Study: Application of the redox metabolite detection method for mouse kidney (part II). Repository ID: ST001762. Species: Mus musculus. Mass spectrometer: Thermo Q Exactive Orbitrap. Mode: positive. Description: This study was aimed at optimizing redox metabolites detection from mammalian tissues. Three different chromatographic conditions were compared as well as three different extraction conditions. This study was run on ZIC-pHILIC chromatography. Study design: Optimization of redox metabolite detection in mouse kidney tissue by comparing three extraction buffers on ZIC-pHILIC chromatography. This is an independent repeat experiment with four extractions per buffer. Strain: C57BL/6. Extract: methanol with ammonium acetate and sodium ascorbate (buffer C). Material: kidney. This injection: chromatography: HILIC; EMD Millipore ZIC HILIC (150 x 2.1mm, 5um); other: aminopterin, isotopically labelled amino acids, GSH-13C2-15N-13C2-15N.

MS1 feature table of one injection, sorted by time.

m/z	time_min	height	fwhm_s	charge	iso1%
968.806	8.20	1.3e5	16	-	-
168.077	8.20	1.2e5	16	-	-
181.033	8.20	9.6e4	9	-	-
212.059	8.20	8.8e4	12	-	-
180.110	8.20	8.0e4	40	-	-
183.078	8.20	7.8e4	39	-	-
159.076	8.20	6.5e4	31	-	-
968.699	8.22	9.0e4	12	-	-
250.051	8.25	2.3e5	46	-	-
191.111	8.25	5.6e4	19	-	-
227.114	8.27	6.3e5	16	1	10
596.077	8.27	5.6e5	15	1	20
246.181	8.27	4.6e5	15	-	-
350.138	8.27	3.1e5	12	-	-
343.107	8.27	2.7e5	15	-	-
386.167	8.27	2.5e5	12	-	-
147.029	8.27	2.1e5	21	-	-
293.098	8.27	2.1e5	16	-	-
347.181	8.27	1.7e5	13	-	-
204.098	8.27	1.6e5	21	-	-
260.124	8.27	1.4e5	18	-	-
618.059	8.27	1.2e5	16	-	-
394.058	8.27	1.1e5	18	-	-
325.052	8.27	7.6e4	13	-	-
320.182	8.27	7.4e4	13	-	-
253.057	8.27	7.2e4	21	-	-
297.106	8.27	7.0e4	12	-	-
572.488	8.27	6.3e4	24	-	-
207.061	8.27	5.8e4	24	-	-
273.253	8.27	5.6e4	27	-	-
275.124	8.30	3.8e5	15	1	22
228.053	8.30	2.4e5	49	-	-
156.029	8.30	1.8e5	40	-	-
304.087	8.30	7.1e4	18	-	-
147.076	8.30	6.9e4	39	-	-
327.116	8.30	6.5e4	10	-	-
141.091	8.30	6.1e4	34	-	-
246.133	8.30	6.1e4	7	-	-
374.138	8.32	6.3e5	13	1	16
201.016	8.32	4.6e5	13	-	-
269.080	8.32	3.4e5	34	-	-
396.120	8.32	2.8e5	12	-	-
183.086	8.32	2.4e5	15	-	-
274.035	8.32	2.3e5	25	-	-
250.092	8.32	2.3e5	25	-	-
270.119	8.32	1.5e5	21	-	-
350.102	8.32	9.5e4	13	-	-
332.118	8.32	7.8e4	10	-	-
331.057	8.32	5.8e4	15	-	-
300.155	8.32	5.6e4	15	-	-
213.123	8.32	5.5e4	7	-	-
361.172	8.35	2.8e5	16	-	-
309.042	8.35	2.7e5	16	-	-
100.076	8.35	2.3e5	19	-	-
305.134	8.35	1.4e5	18	-	-
384.150	8.35	1.2e5	22	-	-
188.092	8.35	7.9e4	15	-	-
256.090	8.35	7.5e4	21	-	-
117.066	8.35	5.7e4	27	-	-
364.186	8.35	5.5e4	9	-	-
291.155	8.37	6.8e5	16	1	13
449.039	8.37	1.8e5	19	-	-
222.998	8.37	1.4e5	12	-	-
192.087	8.37	1.4e5	18	-	-
450.023	8.37	1.2e5	25	-	-
372.084	8.37	1.1e5	12	-	-
87.044	8.37	9.9e4	21	-	-
308.045	8.37	7.7e4	13	-	-
332.075	8.37	7.6e4	12	-	-
290.134	8.40	3.4e5	15	1	20
243.145	8.40	3.1e5	15	-	-
313.151	8.40	1.8e5	13	-	-
295.059	8.40	1.7e5	33	-	-
312.116	8.40	1.5e5	16	-	-
251.988	8.40	1.2e5	24	-	-
221.042	8.40	9.3e4	16	-	-
422.106	8.40	7.0e4	21	-	-
429.208	8.40	6.1e4	13	-	-
200.092	8.40	5.9e4	13	-	-
322.107	8.42	2.6e5	18	-	-
218.102	8.42	1.4e5	18	-	-
263.160	8.42	7.4e4	18	-	-
274.139	8.42	7.2e4	34	-	-
163.071	8.42	5.9e4	18	-	-
306.064	8.42	5.6e4	7	-	-
294.227	8.42	5.4e4	36	-	-
146.980	8.45	3.6e5	40	-	-
400.133	8.45	1.9e5	16	-	-
261.181	8.45	1.6e5	21	-	-
236.113	8.45	7.2e4	31	-	-
309.075	8.45	6.9e4	19	-	-
229.129	8.45	6.7e4	13	-	-
240.084	8.45	6.6e4	10	-	-
144.138	8.45	6.1e4	24	-	-
406.132	8.47	4.6e5	27	1	17
389.239	8.47	3.6e5	16	1	20
378.151	8.47	1.4e5	16	-	-
274.092	8.47	8.7e4	22	-	-
246.097	8.47	7.7e4	12	-	-
352.117	8.47	6.7e4	19	-	-
